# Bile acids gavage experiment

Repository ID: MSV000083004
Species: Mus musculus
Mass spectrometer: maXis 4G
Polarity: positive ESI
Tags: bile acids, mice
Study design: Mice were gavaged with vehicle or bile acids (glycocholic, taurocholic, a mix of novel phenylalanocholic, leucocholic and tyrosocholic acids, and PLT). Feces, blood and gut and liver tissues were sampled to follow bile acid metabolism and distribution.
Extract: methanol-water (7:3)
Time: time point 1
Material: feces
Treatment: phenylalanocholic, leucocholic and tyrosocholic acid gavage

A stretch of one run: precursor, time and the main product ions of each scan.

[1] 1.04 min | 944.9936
320.0942; 29
597.8849; 28
622.4349; 28
623.0931; 24
624.2781; 29
671.5581; 24
704.8018; 29
706.5839; 28
767.6194; 27
783.1201; 34
785.8841; 41
944.9806; 100

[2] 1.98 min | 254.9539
103.0584; 13
111.9872; 6
120.9809; 6
134.9428; 9
136.0549; 7
148.1053; 6
159.9904; 6
163.0291; 6
168.9229; 5
174.9835; 9
180.9210; 16
185.1011; 6
187.0256; 5
198.9297; 17
199.9298; 8
200.9122; 6
200.9363; 9
203.9475; 9
216.9433; 9
218.9283; 7
222.0446; 7
228.0108; 7
233.1163; 5
234.9507; 100
235.9569; 8
236.9476; 19
252.9595; 35
254.9525; 17

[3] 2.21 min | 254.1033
103.0581; 6
109.0797; 6
120.0456; 5
120.0920; 7
132.0881; 7
135.0721; 5
138.0580; 8
147.0680; 5
149.9879; 6
159.0549; 6
162.0913; 5
174.9865; 6
180.9186; 5
181.0220; 5
181.9181; 5
190.1474; 6
198.9334; 29
204.0632; 5
209.8668; 6
210.9248; 6
210.9854; 5
216.9333; 18
230.0187; 5
234.9515; 100
235.9507; 9
236.9478; 9

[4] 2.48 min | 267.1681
105.0623; 5
107.0525; 7
122.0380; 22
130.0964; 4
135.0039; 5
137.0613; 100
137.1158; 6
138.0636; 14
149.0150; 10
152.9587; 6
158.0662; 4
158.0948; 4
171.0910; 4
178.0279; 4
178.0892; 5
179.0441; 4
179.0752; 17
186.9840; 4
194.8608; 4
203.0925; 5

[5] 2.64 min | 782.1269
144.0826; 100
145.0886; 12
161.1086; 16
186.0747; 6
622.0291; 6

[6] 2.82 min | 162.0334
89.0436; 29
90.0476; 6
91.0653; 4
104.0544; 8
106.0640; 8
107.0538; 10
110.0595; 4
115.0451; 7
116.0532; 100
117.0587; 12
118.0402; 6
118.0598; 5
133.0553; 11
134.0624; 48
135.0701; 7
143.0429; 11
144.0472; 71
145.0524; 10
146.0554; 10
148.0432; 7
157.0209; 4

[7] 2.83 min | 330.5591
162.0568; 100
163.0586; 13
190.0515; 5
202.0175; 5
208.0595; 15
210.0449; 7
228.0544; 6
238.0383; 8
246.0068; 10
254.0338; 9
256.0476; 15
264.0189; 7
282.0272; 57
283.0303; 7
300.0378; 10

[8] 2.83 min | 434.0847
162.0567; 45
163.0608; 5
190.0509; 16
208.0612; 37
230.0419; 100
282.0269; 30
283.0299; 5
300.0384; 7

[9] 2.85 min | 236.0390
116.0543; 7
134.0627; 18
144.0456; 22
148.0412; 5
162.0562; 100
163.0618; 11
174.0228; 4
192.0322; 8
202.0168; 10
210.0441; 18
220.0267; 11
228.0555; 17

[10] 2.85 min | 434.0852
162.0569; 33
190.0505; 14
208.0605; 19
230.0419; 100
282.0272; 18

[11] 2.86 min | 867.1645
208.0612; 7
453.0577; 100
454.0618; 22
455.0602; 4
471.0685; 38
472.0731; 9

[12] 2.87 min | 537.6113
162.0574; 61
163.0596; 6
190.0513; 44
191.0546; 5
208.0619; 100
209.0656; 12
282.0291; 15
453.0609; 89
454.0658; 19
455.0657; 6
471.0733; 32
472.0754; 7

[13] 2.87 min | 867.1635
208.0604; 9
453.0575; 100
454.0612; 22
455.0615; 5
471.0691; 37
472.0709; 8

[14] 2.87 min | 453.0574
130.0903; 5
162.0569; 29
202.0205; 8
210.0432; 5
220.0283; 7
228.0546; 8
236.0220; 5
238.0385; 14
246.0091; 13
254.0336; 12
256.0490; 28
264.0167; 24
282.0271; 100
283.0265; 8
300.0383; 20
348.1897; 5

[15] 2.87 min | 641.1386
162.0560; 16
190.0495; 20
208.0598; 100
209.0624; 10
230.0401; 12
437.0832; 4
453.0558; 54
454.0588; 14
471.0653; 21
472.0689; 6

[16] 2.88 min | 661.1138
162.0578; 12
190.0506; 9
208.0603; 15
246.0069; 5
264.0177; 6
282.0263; 60
283.0264; 6
300.0380; 15
453.0594; 100
454.0619; 22
455.0669; 5
471.0700; 30
472.0735; 9

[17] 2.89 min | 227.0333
116.0515; 4
134.0620; 19
144.0493; 22
162.0564; 100
163.0593; 9
172.0071; 8
174.0248; 6
184.0073; 6
184.9712; 7
192.0340; 9
202.0193; 6
208.0333; 5
210.0445; 22
220.0284; 9

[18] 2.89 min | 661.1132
162.0556; 21
185.1236; 4
190.0521; 9
208.0627; 13
246.0108; 4
264.0195; 10
282.0265; 69
283.0330; 6
300.0432; 4
453.0583; 100
454.0625; 17
455.0614; 5
471.0734; 31
472.0698; 6

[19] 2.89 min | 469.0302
120.0846; 11
145.0816; 13
156.0784; 13
157.1308; 11
162.0581; 73
163.0580; 14
167.1143; 12
170.0619; 40
188.0710; 100
189.0743; 29
190.0510; 18
203.0833; 11
235.9985; 20
239.1149; 24
252.0164; 12
254.0098; 22
256.0530; 13
267.1493; 11
282.0274; 30
351.0404; 13
377.0260; 12
379.0349; 16
395.0262; 11
396.0194; 13
397.0465; 37
398.0478; 15
399.0694; 11
423.0265; 18

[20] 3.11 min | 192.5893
81.0052; 42
96.0740; 42
107.0535; 40
110.0768; 44
118.0726; 38
119.0572; 65
122.9111; 36
128.9897; 40
135.0452; 32
145.0186; 40
146.9731; 41
147.0977; 38
149.1096; 100
150.1111; 58
168.9227; 44
182.0834; 38

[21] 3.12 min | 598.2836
110.0713; 7
129.1028; 7
136.0750; 13
138.0627; 7
147.0800; 7
156.0769; 100
177.0551; 46
178.0616; 12
195.1012; 7
199.1077; 8
200.1387; 8
201.1241; 8
209.1303; 6
211.1085; 8
211.1504; 6
213.1248; 6
227.1404; 6
228.0549; 6
229.0660; 9
233.1196; 8
247.1148; 8
260.2034; 6
267.1653; 33
280.0644; 6
326.1495; 6
397.1652; 7
493.2697; 6
596.2456; 6

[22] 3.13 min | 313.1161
84.0566; 6
96.0467; 16
97.0682; 6
108.0459; 14
110.0809; 6
120.0849; 14
126.0594; 10
130.0647; 7
135.0557; 7
136.0416; 100
137.0473; 15
146.0616; 21
156.0816; 7
158.0002; 6
159.0760; 7
170.0589; 6
187.1098; 6
188.0777; 6
194.1621; 6
202.0199; 8
212.0247; 10
221.1041; 8
228.1020; 7
258.8918; 7
259.0435; 6
266.0326; 6
267.1087; 7
294.9198; 10

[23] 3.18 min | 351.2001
81.0503; 8
95.0645; 16
110.0762; 15
116.0733; 5
120.0854; 5
123.0581; 100
124.0613; 16
136.0763; 7
137.0804; 4
145.0326; 5
161.0736; 4
162.0591; 5
173.0819; 4
185.0735; 4
192.1014; 7
197.1322; 5
208.0757; 7
208.1447; 5
261.1197; 4
337.1767; 4

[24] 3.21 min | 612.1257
146.0630; 6
230.0113; 12
248.0223; 20
266.0330; 100
267.0369; 12
284.0428; 18
421.0685; 91
422.0713; 21
439.0793; 30
440.0833; 6

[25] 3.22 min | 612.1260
230.0134; 9
248.0235; 13
266.0328; 100
267.0367; 9
284.0437; 15
421.0687; 86
422.0711; 22
439.0793; 28
440.0812; 8

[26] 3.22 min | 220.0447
118.0699; 4
120.0814; 5
128.0522; 28
129.0562; 4
130.0684; 5
132.0480; 14
146.0619; 100
147.0672; 9
184.0086; 15
186.0288; 4
192.0112; 4
202.0189; 11

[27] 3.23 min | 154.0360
77.0462; 6
91.0623; 5
102.0479; 4
103.0586; 4
104.0527; 9
117.0602; 12
128.0528; 65
129.0601; 100
130.0660; 20
132.0461; 37
133.0565; 18
134.0580; 5
144.0486; 10
146.0617; 43

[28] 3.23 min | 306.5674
146.0627; 100
147.0659; 12
174.0577; 7
192.0660; 4
220.0261; 8
222.0459; 5
230.0125; 10
238.0385; 28
240.0544; 21
248.0247; 10
256.0494; 4
266.0323; 45
267.0354; 9
284.0432; 9

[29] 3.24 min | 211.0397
84.9638; 10
91.0615; 5
118.0660; 7
120.0834; 6
123.0479; 6
128.0517; 43
129.0480; 5
130.0694; 5
132.0476; 9
136.0732; 4
146.0624; 100
147.0688; 13
161.9091; 4
163.0624; 5
176.9852; 6
184.0090; 17
192.0307; 5
194.9923; 13
202.0146; 18

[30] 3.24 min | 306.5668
83.0780; 8
86.1007; 9
113.0708; 7
118.0683; 9
122.0699; 11
134.0614; 11
136.0885; 11
146.0619; 100
147.0666; 19
148.0769; 7
179.1564; 8
202.0159; 8
203.0902; 12
216.0716; 8
220.0327; 10
221.0487; 8
222.0414; 9
224.0813; 10
236.0600; 8
238.0401; 53
240.0542; 38
248.0267; 15
252.0425; 10
258.0595; 9
261.1700; 8
266.0331; 64
282.0214; 9
284.0475; 18

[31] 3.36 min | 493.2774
98.1013; 12
112.1154; 10
119.0538; 14
120.0603; 15
129.1408; 5
136.0772; 4
155.1195; 27
169.1345; 5
212.1765; 8
214.1932; 9
229.2011; 20
251.0697; 24
252.0751; 8
253.0867; 8
265.0843; 100
266.0890; 20
269.0760; 5
322.1391; 7
450.2320; 6
464.2507; 6
476.2531; 6
493.2762; 51

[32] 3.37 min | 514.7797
86.1006; 44
104.0574; 13
110.0773; 12
143.1207; 50
157.1332; 30
169.1343; 14
171.1146; 100
185.1278; 15
217.1362; 52
245.1316; 12
251.1466; 14
255.1520; 23
256.1630; 13
261.0954; 13
265.1554; 19
272.1640; 14
273.1670; 12
277.1891; 31
278.1369; 16
284.1935; 60
294.2126; 18
369.1857; 28
386.2194; 25
485.2816; 68
486.2859; 16
496.2798; 26
497.2708; 13
512.2157; 14

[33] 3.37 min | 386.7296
110.0740; 9
116.0737; 9
127.0886; 18
129.1052; 19
130.0925; 11
136.0786; 8
142.0884; 26
143.1186; 8
147.1152; 30
152.0735; 7
158.0917; 9
169.1017; 8
175.1203; 6
187.1081; 100
188.1115; 19
197.1285; 6
199.0837; 6
215.1010; 9
228.1345; 19
238.1131; 6
260.1995; 8
265.1761; 5
271.1682; 10
272.1831; 6
299.1688; 20
317.2183; 13
340.1567; 5
385.2081; 12

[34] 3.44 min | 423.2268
104.0596; 13
116.0754; 15
120.0856; 14
129.1051; 7
130.0704; 16
147.1158; 17
157.1306; 8
159.0940; 17
162.0963; 7
175.1173; 12
186.0806; 13
195.1125; 20
197.0929; 7
211.1436; 100
212.1480; 26
213.1237; 8
229.1574; 29
233.0933; 16
239.1394; 21
246.1832; 12
257.1612; 8
275.1073; 9
279.1299; 9
279.1736; 10
318.0296; 8
331.1639; 8
343.1578; 9
421.2056; 8

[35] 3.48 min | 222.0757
77.0462; 5
89.0361; 5
92.0562; 5
96.0780; 5
98.9823; 5
104.0692; 5
106.0689; 7
107.0508; 7
107.0737; 5
116.0532; 79
117.0388; 5
117.0599; 7
120.9652; 6
129.9936; 5
133.0355; 6
133.0522; 5
134.0634; 45
135.0677; 15
138.9675; 5
144.0462; 47
153.0212; 6
162.0564; 100
163.0589; 9
174.0238; 5
174.9850; 15
176.9880; 13
194.9856; 6
199.0809; 6

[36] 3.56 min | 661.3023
136.0740; 3
263.1353; 6
265.1570; 3
301.1481; 4
323.1555; 3
398.2031; 4
400.1828; 2
453.2074; 4
455.2222; 10
467.2268; 3
489.1891; 3
489.2170; 3
497.2353; 11
499.2482; 10
500.2532; 6
515.2272; 4
533.2274; 3
541.2588; 10
542.2614; 4
543.2716; 2
564.2493; 5
581.2563; 2
617.2770; 19
618.2797; 6
625.2795; 4
626.2922; 3
643.2872; 4
661.3003; 100

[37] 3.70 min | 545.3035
86.1005; 10
100.0809; 30
116.0748; 25
120.0830; 25
126.0911; 5
136.0754; 5
144.1064; 16
146.0838; 100
158.0971; 7
197.1296; 8
215.1389; 6
223.1370; 7
239.1746; 88
240.1770; 5
241.1545; 5
257.1865; 15
259.1633; 85
260.0871; 5
263.1380; 73
264.1411; 5
267.1714; 38
268.1747; 6
269.1494; 5
286.1574; 7
287.1597; 34
373.1841; 5
414.2342; 12
434.2257; 9

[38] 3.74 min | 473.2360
97.0826; 6
107.0549; 13
114.1059; 37
116.0733; 4
120.0836; 8
123.0464; 4
131.1307; 10
187.1458; 12
219.0631; 11
223.0737; 21
224.0803; 5
237.0862; 5
255.1011; 96
256.1033; 20
269.1167; 9
279.1010; 4
283.0939; 6
297.1113; 100
298.1147; 20
308.1488; 6
315.1226; 46
316.1252; 7
325.1021; 6
414.1945; 15
456.2116; 10
473.2387; 50

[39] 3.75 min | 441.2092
97.0802; 7
107.0537; 13
114.1062; 25
131.0513; 5
131.1322; 14
147.0486; 11
163.0731; 4
173.0590; 4
207.0800; 5
225.0906; 100
226.0944; 9
239.1092; 4
253.0864; 16
254.0889; 4
260.1272; 7
267.1010; 41
268.1039; 5
278.1378; 6
285.1104; 30
295.0980; 8
302.1485; 7
303.1364; 6
319.1765; 5
366.1703; 6
384.1786; 15
425.2174; 7
426.2057; 4

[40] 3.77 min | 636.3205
120.0848; 8
236.1159; 9
249.1230; 6
263.1382; 100
264.1391; 12
265.1556; 8
279.1316; 10
293.1474; 13
295.1664; 13
313.1763; 16
323.1592; 41
331.1820; 15
341.1685; 18
349.1951; 14
359.1830; 22
362.2007; 8
374.1904; 13
377.1902; 24
426.2082; 8
440.2173; 17
470.2243; 23
488.2327; 10
506.2521; 16
524.2580; 10
555.2772; 24
585.2909; 38
621.3121; 31
622.2996; 6

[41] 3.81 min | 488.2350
86.1013; 13
108.0473; 11
110.0740; 8
120.0825; 14
122.0630; 16
126.0591; 15
133.0628; 7
138.0563; 40
139.0573; 6
148.0402; 4
159.0961; 6
166.0517; 100
167.0542; 12
170.1208; 11
177.0607; 7
183.1491; 10
199.1453; 8
211.1471; 6
215.1382; 6
217.1353; 25
245.1334; 8
251.1399; 6
261.1209; 4
277.1501; 6
295.1669; 16
297.1452; 4
377.1795; 6
488.2337; 12

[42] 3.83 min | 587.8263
116.0756; 9
130.0915; 12
147.1173; 13
180.1049; 23
181.1033; 6
182.1008; 6
187.1456; 100
205.0889; 6
215.1373; 40
216.1417; 11
229.1224; 8
245.1353; 6
260.1990; 11
263.1393; 14
294.1815; 7
302.1546; 6
344.1241; 7
358.1706; 5
373.2782; 7
452.2469; 6
470.2425; 11
471.2529; 5
504.3170; 14
506.2365; 8
508.2614; 7
567.2912; 9
585.3096; 12
586.3106; 5

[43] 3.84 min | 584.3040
86.1021; 11
116.0758; 18
129.1041; 15
180.1044; 40
181.0989; 53
182.1020; 22
184.0734; 16
187.1448; 100
211.1149; 15
232.1454; 54
235.0774; 12
245.1412; 13
259.1031; 11
260.1419; 34
276.1628; 20
294.1839; 32
295.1817; 15
327.0941; 14
344.1144; 21
356.1633; 17
360.1602; 11
379.2131; 11
395.2441; 27
423.2404; 12
451.2269; 19
457.1987; 10
469.2426; 21
584.3038; 15

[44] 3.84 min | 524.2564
84.0865; 10
86.1033; 12
120.0850; 32
129.1090; 9
130.0701; 26
136.0805; 16
137.0689; 15
143.1187; 15
167.0695; 9
170.1277; 11
175.1263; 9
177.0609; 9
183.1181; 10
197.1265; 10
218.1027; 100
227.1780; 11
228.0903; 15
231.1111; 10
231.1393; 14
231.1774; 18
243.1378; 9
260.1089; 9
266.0824; 9
279.1676; 12
288.0680; 10
313.1756; 12
331.1543; 10
522.2802; 13

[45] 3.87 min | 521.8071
116.0739; 24
120.0823; 21
187.1104; 32
199.1851; 14
201.1245; 14
203.0497; 11
211.1457; 27
215.1043; 26
218.1020; 86
219.1068; 10
228.0875; 10
229.1498; 14
231.1373; 15
239.1415; 19
245.1156; 14
254.0730; 11
258.1443; 12
259.1428; 11
263.1410; 24
264.1380; 11
313.1695; 34
331.1849; 100
332.1862; 21
359.1790; 11
377.1475; 13
480.4905; 11
519.2955; 17
520.2071; 15

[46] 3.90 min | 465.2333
84.0898; 3
103.0580; 3
120.0861; 5
131.0889; 4
136.0767; 3
137.0609; 4
143.1192; 3
147.1157; 3
155.0888; 3
156.1060; 3
159.0909; 7
175.0799; 4
179.0651; 3
179.1047; 4
180.1017; 3
244.0972; 4
254.0741; 7
296.0915; 3
299.1693; 3
302.1226; 3
315.1605; 2
321.1967; 3
338.1617; 3
343.1370; 3
359.1340; 4
361.1427; 3
452.1897; 6
465.2327; 100

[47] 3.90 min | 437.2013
103.0573; 7
109.0904; 6
110.0755; 9
120.0867; 5
121.0775; 5
137.0844; 7
144.0852; 5
149.0963; 7
159.0925; 8
180.1050; 5
208.0741; 6
208.1027; 8
215.1420; 7
225.1044; 7
231.0595; 5
235.0675; 6
242.1042; 5
247.1295; 7
255.1476; 7
263.0742; 6
275.1241; 7
290.2133; 7
291.1388; 6
308.2181; 10
311.1304; 5
331.1655; 7
435.1080; 5
437.2005; 100

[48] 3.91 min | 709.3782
113.0733; 5
116.0730; 6
155.0876; 8
199.0917; 6
215.1379; 7
229.1253; 5
231.0646; 5
237.1650; 6
250.1402; 15
263.1346; 11
267.1711; 44
305.0812; 5
311.1734; 7
315.1277; 8
319.1334; 5
354.1293; 6
355.1122; 7
355.1630; 6
397.1457; 8
415.2234; 12
426.1881; 12
443.2136; 14
444.2068; 6
450.1608; 7
555.3107; 9
631.2594; 6
694.3613; 5
709.3818; 100

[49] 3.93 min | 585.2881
120.0848; 8
122.0641; 5
126.0592; 7
138.0585; 13
166.0510; 100
167.0536; 10
181.0995; 4
251.1377; 6
261.1588; 5
263.1371; 4
277.1500; 4
295.1622; 24
541.2599; 6
585.2874; 18

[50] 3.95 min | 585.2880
120.0854; 15
122.0626; 7
126.0583; 5
138.0546; 15
148.0420; 7
166.0513; 100
167.0551; 11
181.1050; 5
200.1383; 5
263.1366; 6
264.1387; 5
277.1506; 5
294.1768; 4
295.1608; 16
296.1643; 6
541.2576; 10
583.3001; 5
585.2849; 22

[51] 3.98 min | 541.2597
116.0756; 11
120.0497; 7
120.0847; 10
122.0638; 7
123.0642; 9
124.0437; 5
126.0606; 8
130.0645; 5
136.0787; 6
138.0555; 9
144.1028; 48
145.1061; 7
147.0448; 6
166.0502; 67
193.0968; 5
195.0774; 5
233.1329; 9
249.1622; 5
251.1376; 100
252.1405; 11
252.1723; 12
273.1246; 7
285.1183; 7
293.2127; 5
376.2233; 5
444.2068; 5
528.2506; 5
541.2599; 31
